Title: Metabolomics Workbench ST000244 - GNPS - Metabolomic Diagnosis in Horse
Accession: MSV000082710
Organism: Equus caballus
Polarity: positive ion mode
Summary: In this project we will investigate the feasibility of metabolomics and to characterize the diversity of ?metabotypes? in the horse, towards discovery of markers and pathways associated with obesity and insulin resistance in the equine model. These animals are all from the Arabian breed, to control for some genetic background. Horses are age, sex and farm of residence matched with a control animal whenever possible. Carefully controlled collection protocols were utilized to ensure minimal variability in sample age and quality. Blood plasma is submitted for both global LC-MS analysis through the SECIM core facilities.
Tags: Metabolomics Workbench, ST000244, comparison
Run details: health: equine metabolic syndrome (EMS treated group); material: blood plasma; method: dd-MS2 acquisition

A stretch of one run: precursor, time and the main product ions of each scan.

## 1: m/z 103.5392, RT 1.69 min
56.9657[0.515];
58.0661[0.079];
84.9604[1.000];
92.0313[0.116]

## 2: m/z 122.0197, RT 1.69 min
56.9659[0.134];
80.0505[0.054];
84.9607[1.000];
97.0086[0.136];
102.9712[0.246];
105.0042[0.137];
105.0344[0.042];
122.0201[0.462]

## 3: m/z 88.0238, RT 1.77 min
56.9657[1.000];
79.0186[0.049];
88.0239[0.088]

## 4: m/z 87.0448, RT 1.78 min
56.9657[1.000];
79.0185[0.041];
87.0448[0.130]

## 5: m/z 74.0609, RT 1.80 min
55.0551[0.023];
55.9352[0.027];
56.0503[0.276];
56.9430[0.047];
56.9656[0.444];
57.0343[0.249];
58.0296[0.061];
74.0607[1.000]

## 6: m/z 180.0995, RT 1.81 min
84.9602[0.207];
98.9849[0.044];
102.9705[0.050];
105.0336[0.077];
111.9684[0.077];
116.9723[0.037];
117.9798[0.111];
129.9789[0.051];
132.9685[0.034];
135.0075[0.029];
155.9745[0.035];
161.9698[0.040];
162.0073[0.066];
180.0993[1.000]

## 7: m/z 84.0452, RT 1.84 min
56.0504[0.138];
56.9657[1.000];
71.9527[0.068];
84.0452[0.341]

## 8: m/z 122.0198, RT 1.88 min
56.9657[0.142];
84.9604[1.000];
97.0083[0.127];
102.9709[0.259];
105.0038[0.131];
122.0197[0.427]

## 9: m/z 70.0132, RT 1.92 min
56.9655[1.000];
67.5104[0.256];
68.0503[0.042]

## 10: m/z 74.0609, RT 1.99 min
55.0551[0.052];
56.0504[0.345];
56.9431[0.069];
56.9657[0.458];
57.0344[0.279];
58.0296[0.057];
74.0608[1.000]

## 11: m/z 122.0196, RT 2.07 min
56.9658[0.216];
84.9605[1.000];
88.0240[0.047];
97.0083[0.114];
102.9709[0.247];
105.0040[0.125];
122.0198[0.426]

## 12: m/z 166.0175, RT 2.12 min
56.9657[0.580];
69.0342[0.635];
84.9603[1.000];
90.0155[0.338];
97.0082[0.195];
99.0037[0.954];
99.0207[0.981];
102.9706[0.278];
108.0259[0.313];
124.0429[0.756];
125.0191[0.395];
143.0014[0.150];
149.0191[0.287];
161.0120[0.978]

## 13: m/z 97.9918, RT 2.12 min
56.9656[1.000];
57.0456[0.050];
69.0342[0.158];
74.9760[0.058];
78.9976[0.041]

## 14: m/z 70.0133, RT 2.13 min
53.0031[0.620];
55.0186[0.151];
56.9657[1.000];
58.5052[0.076];
67.5106[0.301]

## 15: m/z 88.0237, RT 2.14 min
56.9656[1.000];
69.0342[0.049];
70.0739[0.087];
88.0236[0.069]

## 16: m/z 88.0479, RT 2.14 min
56.9656[1.000];
69.0342[0.055];
70.0740[0.086];
79.0185[0.074]

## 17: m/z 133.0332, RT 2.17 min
69.0706[0.130];
86.0970[1.000];
87.1003[0.101]

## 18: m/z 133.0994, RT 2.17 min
69.0706[0.129];
86.0970[1.000];
87.1002[0.131]

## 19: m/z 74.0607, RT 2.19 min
55.9352[0.033];
56.0503[0.258];
56.9431[0.072];
56.9656[0.576];
57.0343[0.277];
58.0296[0.067];
74.0607[1.000]

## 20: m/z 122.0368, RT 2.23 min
56.9657[0.408];
69.0343[0.133];
84.9604[1.000];
97.0082[0.112];
97.9919[0.067];
102.9708[0.254];
105.0038[0.126];
116.0023[0.042]

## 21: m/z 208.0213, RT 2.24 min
56.9656[0.059];
84.9604[0.418];
102.9707[0.114];
120.9810[0.051];
143.0016[0.230];
161.0122[1.000];
162.0158[0.099];
167.0298[0.061];
179.0229[0.383];
189.0070[0.083];
197.0337[0.043]

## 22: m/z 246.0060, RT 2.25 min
69.0344[0.135];
85.9008[0.055];
148.9901[0.076];
158.9736[0.235];
161.0125[0.322];
176.7830[0.058];
176.9845[1.000];
179.0229[0.328];
187.1449[0.083];
216.9100[0.063];
235.9995[0.095]

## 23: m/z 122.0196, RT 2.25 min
56.9657[0.361];
69.0343[0.097];
84.9604[1.000];
97.0081[0.106];
97.9919[0.042];
102.9707[0.257];
105.0038[0.121];
122.0195[0.396]

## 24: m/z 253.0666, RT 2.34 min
99.0039[0.064];
139.0356[0.082];
153.0513[0.270];
165.0345[0.183];
167.0302[1.000];
178.1064[0.068];
184.9706[0.172];
185.0410[0.184];
189.0758[0.083];
190.0845[0.056];
190.1062[0.078];
191.0907[0.372];
229.9296[0.097];
234.9520[0.062]

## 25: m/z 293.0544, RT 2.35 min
132.0660[0.827];
160.0606[1.000];
161.0123[0.065];
177.0333[0.133];
179.0228[0.768];
197.0335[0.609];
217.0394[0.082];
235.0488[0.150]

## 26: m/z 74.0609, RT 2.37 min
55.9352[0.025];
56.0503[0.230];
56.9430[0.088];
56.9656[0.567];
57.0344[0.220];
58.0295[0.028];
74.0607[1.000]

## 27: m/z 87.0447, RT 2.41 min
56.9657[1.000];
69.0706[0.041]

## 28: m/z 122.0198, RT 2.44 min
56.9657[0.127];
84.9604[1.000];
97.0082[0.111];
102.9708[0.241];
105.0038[0.115];
122.0196[0.370]

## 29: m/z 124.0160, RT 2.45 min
78.9978[0.091];
79.0548[0.055];
86.9933[0.061];
88.9532[0.284];
96.0451[0.124];
97.0082[1.000];
105.0038[0.270];
106.0045[0.087];
106.9635[0.075];
107.0015[0.084];
124.0151[0.210]

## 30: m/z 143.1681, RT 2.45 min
84.9604[1.000];
102.9708[0.212];
120.9812[0.064]
